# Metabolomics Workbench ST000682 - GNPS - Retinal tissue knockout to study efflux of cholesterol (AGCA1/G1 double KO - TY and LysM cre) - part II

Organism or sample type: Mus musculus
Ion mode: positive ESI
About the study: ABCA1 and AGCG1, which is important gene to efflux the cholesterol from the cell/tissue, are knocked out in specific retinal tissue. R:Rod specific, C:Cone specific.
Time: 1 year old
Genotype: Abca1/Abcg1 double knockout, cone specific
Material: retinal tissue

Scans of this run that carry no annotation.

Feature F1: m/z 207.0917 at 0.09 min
{119.0803=49 122.0643=100 132.0606=26 145.0766=14 148.1022=83 151.0104=28 151.0225=56 151.0711=56 160.1496=57 161.0895=72 165.0946=87 166.0798=73 178.0686=15 189.0607=47 189.0797=62 190.1067=47}

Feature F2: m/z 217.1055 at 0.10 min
{59.0636=6 98.9767=9 116.9886=5 132.9877=8 133.9763=5 151.0251=6 155.0730=14 157.0437=5 158.0104=16 161.0945=5 173.0802=16 175.0273=7 176.0221=36 193.9953=7 199.1021=5 200.0918=6 200.1401=6 207.0674=5 207.0986=7 207.1111=7 207.1531=8 217.1048=100}

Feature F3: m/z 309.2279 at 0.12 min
{59.0626=18 127.0896=5 155.0650=4 173.0845=11 175.1285=6 176.0207=25 185.0862=7 194.0403=5 207.1611=6 217.0628=8 217.1018=100 217.1460=8 217.1685=15 218.0665=4 226.1239=5 252.9632=6 274.1481=5}

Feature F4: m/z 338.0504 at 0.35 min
{136.0615=96 177.0430=15 179.0398=14 268.1040=100}

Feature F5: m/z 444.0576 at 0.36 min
{112.8980=6 185.9566=5 201.9352=11 203.9356=7 268.1030=100 279.9024=5 286.7563=5 288.7711=6 301.8760=11 338.1377=6 340.1103=6 340.1426=6 340.2137=6}

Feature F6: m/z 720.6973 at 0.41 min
{218.9408=36 234.9173=42 292.8755=62 294.8738=99 300.9456=24 308.8484=19 310.8478=26 316.9200=100 332.8969=31 392.9052=24 398.9229=33 414.9025=33 474.8538=49 490.8325=27 496.8962=93 524.7443=18 540.7150=19 572.8338=82 578.9121=23 594.8801=74 670.8101=65 720.6995=47}

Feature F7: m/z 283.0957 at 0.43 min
{136.9396=100 218.9432=61 218.9784=9 283.0957=29}

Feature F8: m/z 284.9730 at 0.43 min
{112.8964=54 120.9272=12 120.9655=35 136.9393=40 137.0855=5 152.0575=4 164.9306=6 186.8273=6 202.9710=58 210.8816=6 218.9440=93 218.9820=20 219.1793=5 222.9534=5 283.0561=11 283.0962=100 283.1308=70 283.2198=11 284.9736=34}

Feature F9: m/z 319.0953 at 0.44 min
{136.9403=13 138.9386=30 202.9706=1 218.9425=7 220.9022=2 220.9421=14 236.9165=5 283.0971=2 283.1293=1 285.1112=2 294.8760=2 295.0128=16 295.0936=3 295.1340=2 302.9426=1 303.1176=11 319.0956=100}

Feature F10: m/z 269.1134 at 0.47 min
{112.8967=10 136.9402=49 137.0458=9 137.0631=6 138.9389=100 176.8729=9 186.9989=9 236.9079=4 236.9198=12 237.0838=5 237.1086=13 252.1907=5 269.1151=44}

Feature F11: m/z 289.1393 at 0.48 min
{269.1150=12 277.0827=100 289.1410=40}

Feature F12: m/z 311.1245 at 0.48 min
{114.8944=13 135.0782=5 136.9409=20 181.0819=5 202.9702=7 209.1175=16 212.8720=4 218.9433=27 237.1108=9 255.1221=4 269.0706=6 269.1125=13 277.0840=73 277.1268=4 289.0785=7 289.1399=62 289.1777=5 300.9475=15 301.0809=11 301.1028=9 301.1423=93 311.1277=100}

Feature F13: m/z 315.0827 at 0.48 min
{59.0632=10 150.9829=4 153.0533=4 209.1185=20 212.8410=4 212.8708=6 218.9436=17 237.1136=14 255.1315=5 269.1072=6 269.1267=4 277.0841=39 277.1130=5 289.1414=28 300.9441=14 301.0710=6 301.1085=5 301.1410=57 311.0890=13 311.1262=72 311.1739=25 315.0860=100}

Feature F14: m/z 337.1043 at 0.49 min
{59.0628=4 136.9397=6 218.9439=23 234.9177=9 277.0855=8 289.1404=5 301.1444=6 311.1269=11 315.0848=16 315.1616=6 316.9213=11 317.1150=100 337.1077=17}

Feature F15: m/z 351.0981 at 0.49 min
{136.9391=6 218.9430=18 234.9175=8 277.0793=5 289.1436=5 301.1401=7 311.1252=8 311.1544=4 315.0811=12 315.1374=5 316.9179=8 317.0754=4 317.1160=100 337.1054=24 337.1434=22 337.1884=8 351.1007=36}

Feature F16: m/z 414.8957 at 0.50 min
{119.0856=32 136.9392=15 218.9440=6 267.1230=12 316.9184=7 317.1132=7 387.1810=100 404.2072=17}

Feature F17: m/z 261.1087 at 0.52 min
{124.1249=5 133.0649=10 135.0799=21 139.0856=3 141.0903=3 149.0660=3 149.1315=5 151.1102=3 166.1326=3 208.1702=3 212.1355=3 212.8476=8 226.1665=3 230.1450=3 235.1694=5 244.1688=3 253.0785=9 253.1105=4 253.1401=23 253.1773=3 253.2092=6 261.1109=100}

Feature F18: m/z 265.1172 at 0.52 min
{119.0855=4 131.0710=6 133.0666=21 133.1052=5 135.0793=27 149.0242=11 151.1090=5 190.1711=4 195.1421=5 213.1414=7 226.1533=6 235.1738=9 243.1482=5 248.0864=8 253.0985=9 253.1274=13 253.1457=6 253.1776=14 261.1094=100 261.1407=7}

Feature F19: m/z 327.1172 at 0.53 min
{98.9853=17 135.0766=7 149.0240=8 150.0269=14 151.0285=22 174.9934=19 250.9985=7 253.0725=7 261.1112=34 265.1339=8 267.1010=8 267.1519=10 281.1334=100 281.2173=11 293.0545=9 293.1006=12 293.1183=22 293.1416=13 293.1620=31 293.1979=11 293.2213=9 327.1189=31}

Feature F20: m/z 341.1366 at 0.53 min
{149.0213=15 151.0269=15 152.0678=13 250.9973=20 253.0997=19 261.1029=25 261.1179=19 265.1346=31 265.1708=18 281.1285=100 281.1728=29 293.0843=15 293.1208=25 293.1531=61 293.1857=21 327.0867=23 327.1101=37 327.1300=34 327.1541=47 327.1679=40 327.1963=17 327.2438=36}

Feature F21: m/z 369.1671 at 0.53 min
{233.0430=35 251.0116=22 261.1116=64 267.0995=32 267.1339=26 267.1470=20 281.1151=57 281.1425=58 281.1612=29 281.2137=49 293.1145=28 293.1614=90 293.2094=22 327.0797=48 327.1325=74 327.1580=94 327.2496=27 341.0911=24 341.1029=21 341.1314=100 341.1627=53 341.2020=20}

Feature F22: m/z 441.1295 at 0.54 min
{119.0866=42 261.1089=39 281.1196=24 281.1358=18 281.1577=27 293.1578=54 293.2353=15 327.0097=33 327.0756=16 327.0897=15 327.1307=59 327.1788=35 341.1001=22 341.1388=100 341.1699=31 368.9633=22 369.1241=25 369.1495=15 369.1700=85 369.1999=66 369.2498=31 441.1253=83}

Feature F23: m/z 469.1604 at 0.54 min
{281.1093=4 281.1465=12 293.1169=5 293.1632=6 327.0176=2 327.0785=6 327.1152=9 327.1564=6 327.2491=3 341.0998=2 341.1319=13 341.1715=13 369.1335=7 369.1642=16 369.2144=4 441.1309=34 441.1909=30 441.2514=2 441.2709=4 452.1674=7 467.6583=4 469.1606=100}

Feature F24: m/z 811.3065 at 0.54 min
{281.1226=6 281.1491=4 293.1655=4 327.1441=14 341.1548=4 369.1683=12 369.1971=4 425.1363=46 441.1356=18 441.1937=16 452.1715=9 453.1682=26 469.1646=100}

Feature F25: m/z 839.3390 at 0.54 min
{425.1361=31 453.1671=100 839.3396=18}

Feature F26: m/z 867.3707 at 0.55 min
{451.7296=7 453.1674=100 454.0597=24 454.2482=5 454.3953=28 454.7225=26 454.8823=28 455.0638=11 867.3713=31}

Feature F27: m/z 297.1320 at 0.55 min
{133.0645=100 149.0219=13 150.0278=18 206.0878=5 279.1322=7}

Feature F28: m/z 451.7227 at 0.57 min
{133.0645=81 151.0744=6 229.0008=4 279.1239=27 297.1311=100 415.2120=20 417.2169=5 418.2199=67 431.2035=42 435.1747=15 435.2431=15 448.2365=8}

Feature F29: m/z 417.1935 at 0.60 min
{119.0854=100 120.0885=70 121.0919=21 135.0794=11 136.0836=6}

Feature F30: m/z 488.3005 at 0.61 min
{74.0984=9 415.2135=6 437.1935=100 443.2048=6 460.2670=15 488.3029=15}

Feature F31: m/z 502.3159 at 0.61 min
{88.1133=58 415.2103=3 437.1927=34 460.2655=6 488.2985=9 502.3148=100}

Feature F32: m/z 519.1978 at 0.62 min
{437.1919=44 488.3054=4 502.3151=100 516.3280=49}

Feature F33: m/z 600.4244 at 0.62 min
{186.2204=14 437.1890=87 502.3161=100 516.3298=43 519.1938=5 519.2683=4 519.3313=15 600.4274=31}

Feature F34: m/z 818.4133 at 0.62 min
{119.0860=17 135.0788=5 186.2208=6 281.1355=6 387.1855=28 404.2060=10 415.2106=100 432.2358=61 437.1913=39 502.3155=52 516.3297=23 519.3278=7 600.4292=24 818.4173=22}

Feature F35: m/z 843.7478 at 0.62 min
{119.0847=4 281.1382=6 387.1859=25 404.2073=9 415.2103=100 432.2322=50 437.1923=18 502.3160=26 516.3265=10 519.3262=5 600.4232=14 818.4150=17}

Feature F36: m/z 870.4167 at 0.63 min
{437.1942=50 453.1664=23 454.1699=45 455.1673=100 456.1694=86 851.3997=10}

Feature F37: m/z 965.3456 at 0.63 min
{453.1672=37 454.1705=42 455.1681=100 456.1708=81 551.1448=5 870.3701=24 965.3511=5}

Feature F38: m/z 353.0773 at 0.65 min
{149.0600=100 315.1233=12 353.0796=14}

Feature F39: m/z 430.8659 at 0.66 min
{119.0861=17 120.0887=19 121.0952=9 133.0659=54 135.0794=23 136.0852=6 137.0887=5 279.1275=8 280.1249=4 281.1314=6 297.1371=12 415.2110=100 418.2200=69 418.3140=6}

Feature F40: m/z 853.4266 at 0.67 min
{437.1924=57 438.1969=87 439.2002=57 453.1683=100}

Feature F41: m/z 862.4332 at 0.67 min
{415.2083=14 431.2085=4 432.2378=9 437.1934=67 438.1971=100 439.2003=68 453.1669=32 853.4050=51 862.4351=5}

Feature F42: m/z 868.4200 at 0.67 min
{453.1660=94 454.1703=100 455.0618=8}

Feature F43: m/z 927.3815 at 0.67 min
{453.1675=100 454.1723=99 513.1782=10 927.3752=7}

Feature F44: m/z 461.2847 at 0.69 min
{119.0861=19 120.0894=10 135.0805=5 415.2102=28 416.2149=100 444.2057=8 461.2790=45}

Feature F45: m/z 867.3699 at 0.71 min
{451.7305=7 453.1671=100 454.0587=22 454.2517=7 454.3955=30 454.7226=26 454.8831=21 455.0643=11 867.3714=33}

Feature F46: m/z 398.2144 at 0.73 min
{119.0853=62 120.0891=43 133.0640=51 134.0675=6 135.0801=60 136.0886=4 147.0646=16 149.0235=100 150.0266=18 151.0276=22 205.0866=19 263.1324=4 279.0954=7 279.1570=10 281.1380=100 281.2031=5 281.2536=7 381.2830=5}

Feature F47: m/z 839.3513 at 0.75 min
{425.1479=24 453.1665=100 473.2647=19 839.3524=23}

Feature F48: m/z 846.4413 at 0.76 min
{119.0858=12 135.0805=4 281.1387=13 415.2112=100 432.2377=41 846.4416=29}

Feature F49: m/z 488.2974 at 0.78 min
{74.0981=6 437.1933=100 481.1677=12 485.1686=32 488.2970=12}

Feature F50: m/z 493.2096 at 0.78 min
{303.1152=5 437.1929=100 451.1636=10 481.1664=14 485.1670=30 485.2621=6 488.2978=19 493.2071=9}

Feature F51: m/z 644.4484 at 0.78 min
{230.2479=100 437.1928=49 451.1664=7 481.1609=5 485.1750=13 488.2966=10 493.2096=6 644.4418=14}

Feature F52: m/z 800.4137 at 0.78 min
{119.0864=6 230.2478=100 369.1794=21 386.2061=19 415.2095=45 432.2370=14 437.1925=30 485.1675=8 493.2083=4 644.4543=24 800.4197=11}

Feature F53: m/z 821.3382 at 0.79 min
{230.2469=30 313.1192=6 369.1804=24 386.2079=11 407.1375=16 407.1795=6 415.2117=43 432.2394=13 437.1920=25 453.1667=100 485.1684=4 644.4575=15 800.4167=10 821.3424=14}

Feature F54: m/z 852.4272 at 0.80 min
{437.1924=100 438.1968=76}

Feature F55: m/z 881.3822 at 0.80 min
{437.1934=100 438.1981=98 453.1663=15 467.1828=79 852.4001=31 881.3859=13}

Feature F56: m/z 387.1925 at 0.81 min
{175.0148=34 212.2366=25 231.0779=4 258.0628=4 274.2730=46 275.0653=9 313.1187=13 314.1212=35 331.1297=79 370.1861=49 387.1938=100}

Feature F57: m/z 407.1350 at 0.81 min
{175.0152=41 212.2393=12 274.2740=27 275.0661=10 313.1182=10 314.1245=41 331.1289=100 369.1874=4 370.1866=45 387.1927=95 387.2622=4}

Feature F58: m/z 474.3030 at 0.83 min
{59.0633=26 119.0856=22 135.0807=4 261.1124=6 263.1269=9 415.2112=10 439.2469=9 453.1674=100 457.2516=7 467.1825=41}

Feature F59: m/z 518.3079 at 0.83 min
{119.0859=27 135.0803=8 263.1271=6 331.1305=24 377.0926=9 387.1917=16 395.1013=30 415.2107=49 433.1532=15 439.2427=6 451.1625=100 453.1669=49 457.2562=5 467.1803=20 474.2695=80 493.2102=94 501.2843=18 510.2331=14 518.3153=18}

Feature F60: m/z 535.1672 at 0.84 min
{331.1332=6 395.1024=7 409.1719=8 415.2132=19 437.1944=9 451.1657=18 453.1659=100 473.1458=31 474.2734=18 475.1482=15 493.2128=21 501.2845=8 518.2961=5 529.2095=14 535.1717=21}

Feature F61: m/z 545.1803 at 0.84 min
{415.2136=12 437.1976=11 451.1604=14 453.1663=100 473.1493=22 474.2717=9 475.1486=22 489.1200=45 493.2089=13 501.2934=5 510.2387=4 529.2141=9 535.1690=20 535.3296=28 545.1824=42}

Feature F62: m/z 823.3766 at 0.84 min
{409.1721=20 437.1928=61 438.1937=5 439.2055=5 453.1657=100 454.1657=7 455.1666=16 473.1481=7 474.2722=5 489.1194=40 491.1242=22 493.2118=5 535.1688=6 535.3279=8 545.1836=22 551.1384=11 551.2617=29 823.3789=33}

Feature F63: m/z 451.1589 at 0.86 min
{119.0873=4 165.0325=6 175.0143=5 331.1317=14 377.0964=6 387.1930=8 395.1003=19 397.2012=16 414.2353=7 418.2203=8 429.2285=33 430.2297=14 433.1529=5 434.1795=4 435.1556=94 446.2607=8 447.2090=25 447.2673=21 451.1594=100}
